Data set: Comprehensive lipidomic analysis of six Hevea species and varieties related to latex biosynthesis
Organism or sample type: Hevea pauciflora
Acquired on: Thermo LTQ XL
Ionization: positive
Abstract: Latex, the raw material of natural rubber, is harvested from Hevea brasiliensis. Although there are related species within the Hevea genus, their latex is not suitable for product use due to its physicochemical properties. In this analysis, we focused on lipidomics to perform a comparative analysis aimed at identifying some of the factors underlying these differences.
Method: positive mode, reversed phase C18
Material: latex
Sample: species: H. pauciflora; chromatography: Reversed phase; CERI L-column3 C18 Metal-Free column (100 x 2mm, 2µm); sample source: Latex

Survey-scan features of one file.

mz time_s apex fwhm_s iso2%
281.0 96 4.5e3 22 -
341.1 96 3.6e3 6 -
281.2 99 2.1e3 6 -
221.1 101 3.8e3 11 -
481.4 103 3.0e3 5 -
503.1 104 2.8e3 9 -
517.3 104 2.4e3 8 -
219.2 104 2.1e3 6 -
786.5 105 3.2e3 15 -
299.1 108 4.4e3 6 -
359.0 108 3.2e3 22 -
225.0 108 2.0e3 9 -
355.1 109 8.2e3 8 -
598.4 109 2.9e3 5 -
295.0 112 1.7e3 7 -
341.1 114 3.5e3 13 -
221.1 115 3.8e3 8 -
1129.9 117 6.1e3 50 -
503.1 118 3.1e3 28 -
223.1 120 2.4e3 6 -
299.1 121 5.3e3 13 -
503.1 123 3.2e3 17 -
712.4 124 2.1e3 5 -
281.1 127 3.8e3 15 -
209.1 127 1.3e3 4 -
299.1 135 4.7e3 26 -
1146.6 139 3.0e3 50 -
850.5 140 8.2e3 10 -
415.2 140 2.5e3 7 -
221.1 141 4.1e3 28 -
1106.7 142 4.1e3 303 -
225.0 142 2.2e3 15 -
341.1 142 3.8e3 7 -
503.1 144 5.6e3 10 -
519.1 144 2.8e3 7 -
1303.2 144 1.9e3 6 -
341.1 146 3.0e3 11 -
1146.6 148 2.8e3 52 -
221.1 150 4.2e3 47 -
581.4 151 2.9e3 9 -
359.0 152 4.2e3 42 -
617.4 153 7.1e3 8 -
503.1 155 4.6e3 7 -
341.1 156 4.3e3 5 -
359.0 162 3.5e3 17 -
223.0 162 2.6e3 21 -
299.1 166 4.3e3 32 -
207.1 169 4.9e3 15 -
432.2 173 4.0e3 10 -
219.2 178 1.5e3 17 -
341.1 179 3.4e3 11 -
1163.7 190 1.8e3 16 -
453.1 192 2.6e3 11 -
223.1 194 2.1e3 11 -
341.1 195 3.8e3 21 -
359.0 195 3.2e3 78 -
221.1 200 4.8e3 34 -
453.2 203 5.0e3 41 -
282.1 206 3.4e3 29 -
223.1 216 1.8e3 13 -
1129.9 217 6.0e3 159 -
416.2 218 5.7e3 10 -
341.1 219 4.5e3 39 -
1146.6 230 2.7e3 58 -
416.2 236 4.2e3 11 -
415.0 237 7.6e3 15 -
219.1 241 1.8e3 9 -
415.2 242 8.1e3 5 -
281.1 242 5.4e3 13 -
415.2 247 5.0e3 4 -
341.1 248 2.9e3 12 -
503.1 249 2.7e3 19 -
341.1 252 3.6e3 3 -
219.1 256 2.6e3 13 -
415.2 258 3.9e3 6 -
359.0 260 4.6e3 15 -
341.1 261 3.8e3 9 -
299.1 262 5.2e3 69 -
221.1 263 4.3e3 15 -
1181.1 263 1.6e3 6 -
341.1 265 3.7e3 8 -
223.1 266 2.3e3 22 -
221.1 268 4.9e3 54 -
1146.6 272 2.7e3 36 -
341.1 279 2.7e3 4 -
225.0 280 2.2e3 9 -
503.1 283 3.4e3 20 -
341.1 283 2.6e3 13 -
415.0 284 4.8e3 10 -
503.1 284 2.6e3 24 -
416.0 286 2.3e3 11 -
341.1 296 3.2e3 12 -
341.1 299 4.2e3 6 -
359.0 299 3.7e3 17 -
355.1 300 7.5e3 82 -
503.1 300 2.8e3 17 -
1303.3 301 2.0e3 4 -
341.1 303 3.0e3 7 -
503.1 305 4.1e3 15 -
223.1 305 2.6e3 23 -
